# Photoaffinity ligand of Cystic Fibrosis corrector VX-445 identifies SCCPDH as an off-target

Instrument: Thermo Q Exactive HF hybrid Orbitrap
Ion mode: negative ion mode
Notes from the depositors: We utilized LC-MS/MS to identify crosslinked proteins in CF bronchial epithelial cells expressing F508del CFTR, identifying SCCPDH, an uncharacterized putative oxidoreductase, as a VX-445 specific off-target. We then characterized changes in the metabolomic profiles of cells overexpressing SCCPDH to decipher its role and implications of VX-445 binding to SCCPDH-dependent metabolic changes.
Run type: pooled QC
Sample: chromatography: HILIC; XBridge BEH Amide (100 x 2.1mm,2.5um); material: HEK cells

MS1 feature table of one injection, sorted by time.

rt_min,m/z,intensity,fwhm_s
0.02,223.798,7.7e4,1
0.02,225.796,4.6e4,2
0.02,230.766,1.7e5,1
0.02,159.886,7.4e4,2
0.02,221.800,5.6e4,1
0.02,98.907,1.6e5,1
0.02,207.918,1.2e5,4
0.02,224.909,8.1e4,3
0.03,353.849,9.6e4,3
0.03,487.768,2.5e4,7
0.03,335.862,8.6e4,3
0.03,189.931,7.8e4,5
0.03,586.692,4.6e4,5
0.03,340.853,4.6e4,5
0.03,136.909,7.8e4,4
0.03,484.790,7.0e4,4
0.03,191.928,4.0e4,4
0.03,324.835,3.2e4,3
0.04,163.928,3.8e4,3
0.04,308.864,7.6e4,3
0.04,481.793,3.8e4,3
0.04,316.801,3.6e4,4
0.04,622.708,2.6e4,4
0.04,554.719,9.6e4,3
0.04,328.827,7.2e4,3
0.04,628.721,6.8e4,3
0.04,307.856,6.6e4,3
0.04,476.776,4.6e4,5
0.04,83.025,3.7e4,1
0.04,192.932,3.2e4,4
0.04,310.859,2.8e4,4
0.04,334.864,1.5e5,4
0.04,327.832,2.5e4,3
0.07,106.040,1.3e5,1
0.12,106.041,1.1e5,1
0.17,106.041,2.0e5,1
0.20,106.041,9.1e4,1
0.21,146.965,3.9e4,66
0.25,106.041,1.2e5,1
0.31,106.041,1.7e5,1
0.33,106.041,1.9e5,1
0.34,106.041,1.5e5,1
0.35,141.867,3.1e4,51
0.36,106.041,1.8e5,1
0.36,326.903,2.4e4,63
0.39,106.041,1.1e5,2
0.42,106.041,1.4e5,1
0.44,162.838,1.4e5,57
0.46,160.841,1.5e5,56
0.48,106.040,1.3e5,1
0.53,106.040,1.1e5,1
0.56,106.041,2.0e5,1
0.64,106.041,1.3e5,1
0.67,164.835,4.8e4,56
0.69,106.041,1.1e5,1
0.70,106.040,1.3e5,1
0.74,173.926,2.6e4,52
0.75,106.040,1.6e5,1
0.79,106.041,1.1e5,1
0.80,117.928,2.9e4,69
0.85,144.923,3.6e4,71
0.86,99.926,2.4e4,49
0.88,106.041,9.8e4,1
0.91,106.040,1.2e5,1
0.93,106.041,1.9e5,1
0.96,106.041,1.1e5,1
0.99,106.040,1.8e5,1
1.00,115.920,3.6e4,50
1.03,106.041,1.2e5,1
1.06,106.041,1.9e5,1
1.09,106.041,1.1e5,1
1.10,106.041,1.7e5,1
1.14,144.964,2.6e4,4
1.16,106.041,1.8e5,1
1.16,489.278,1.1e5,5
1.18,485.069,1.6e5,4
1.18,589.063,6.6e4,4
1.18,603.115,4.0e4,3
1.18,490.281,3.7e4,3
1.18,557.108,3.4e4,3
1.18,543.057,3.4e4,3
1.18,301.012,2.5e4,57
1.18,86.007,9.7e4,4
1.18,403.066,6.9e4,4
1.18,473.283,6.8e4,5
1.18,825.110,5.7e4,4
1.18,447.092,3.2e4,4
1.21,106.041,2.0e5,9
1.21,803.199,1.8e5,6
1.21,507.122,1.6e5,5
1.21,433.103,1.5e5,4
1.21,387.097,1.2e5,6
1.21,596.228,9.8e4,4
1.21,508.122,9.0e4,4
1.21,211.046,6.0e4,10
1.21,421.227,5.7e4,4
1.21,150.008,5.6e4,6
1.21,388.097,5.1e4,4
1.21,151.006,3.4e4,4
1.22,225.025,1.9e5,10
1.22,389.077,1.8e5,5
1.22,359.084,1.6e5,5
1.22,435.082,1.6e5,5
1.22,285.065,1.5e5,7
1.22,493.070,1.4e5,6
1.22,581.049,1.1e5,7
1.22,877.218,1.1e5,5
1.22,479.214,8.6e4,9
1.22,509.101,8.5e4,5
1.22,553.251,7.8e4,7
1.22,167.019,7.1e4,5
1.22,170.027,6.9e4,6
1.22,655.069,6.6e4,5
1.22,445.085,5.0e4,4
1.22,539.094,4.5e4,5
1.22,553.035,4.4e4,7
1.22,597.079,4.2e4,4
1.22,495.048,4.2e4,9
1.22,250.145,4.0e4,4
1.22,377.023,3.9e4,17
1.22,567.088,3.8e4,4
1.22,431.193,3.6e4,13
1.22,497.007,2.6e4,4
1.22,489.019,2.4e4,10
1.24,299.043,1.8e5,5
1.24,507.030,1.7e5,10
1.24,309.174,1.4e5,5
1.24,511.080,1.3e5,5
1.24,357.014,8.9e4,13
1.24,505.051,7.3e4,9
1.24,523.062,7.2e4,7
1.24,421.030,6.8e4,9
1.24,435.009,6.7e4,20
1.24,299.259,6.6e4,5
1.24,451.022,6.4e4,17
1.24,239.129,6.3e4,7
1.24,169.833,5.6e4,10
1.24,952.237,5.1e4,5
1.24,167.836,4.8e4,12
1.24,479.016,4.6e4,14
1.24,571.045,3.9e4,5
1.24,525.039,3.3e4,9
1.24,490.997,2.9e4,22
1.24,254.990,2.7e4,8
1.24,533.006,2.4e4,14
1.27,463.219,1.6e5,6
1.27,197.807,1.3e5,8
1.27,537.256,1.3e5,7
1.27,437.061,1.3e5,6
1.27,417.211,1.1e5,7
1.27,195.810,1.1e5,8
1.27,449.043,9.7e4,10
1.27,271.228,9.7e4,7
1.27,447.224,9.3e4,8
1.27,391.161,8.7e4,13
1.27,389.182,8.3e4,9
1.27,497.027,8.0e4,8
1.27,521.261,7.6e4,8
1.27,253.145,7.1e4,5
1.27,509.224,6.9e4,6
1.27,199.805,6.7e4,8
1.27,391.056,6.4e4,6
1.27,255.822,5.9e4,7
1.27,435.223,5.4e4,6
1.27,611.293,5.3e4,7
1.27,347.013,5.2e4,9
1.27,465.198,4.5e4,6
1.27,475.218,4.4e4,6
1.27,451.182,4.3e4,8
1.27,257.819,4.2e4,8
1.27,595.298,3.7e4,7
1.27,491.214,3.7e4,6
1.27,230.988,3.3e4,21
1.27,171.831,3.0e4,6
1.27,447.187,2.9e4,11
1.27,302.006,2.9e4,6
1.27,505.229,2.6e4,8
1.30,243.160,1.2e5,6
1.30,100.933,1.1e5,59
1.30,99.045,1.1e5,11
1.30,211.097,7.7e4,8
1.30,403.197,7.6e4,10
1.30,151.039,7.3e4,6
1.30,375.166,7.3e4,11
1.30,239.092,5.4e4,8
1.30,373.187,5.4e4,10
1.30,405.177,5.2e4,9
1.30,433.208,4.5e4,11
1.30,449.203,4.4e4,8
1.30,403.161,3.9e4,12
1.30,423.188,3.6e4,9
1.30,377.146,3.6e4,8
1.30,323.170,3.3e4,6
1.30,403.002,3.2e4,66
1.30,465.001,3.1e4,21
1.30,244.985,3.1e4,21
1.30,111.044,2.9e4,12
1.30,417.177,2.8e4,10
1.30,463.003,2.8e4,22
1.30,501.000,2.7e4,22
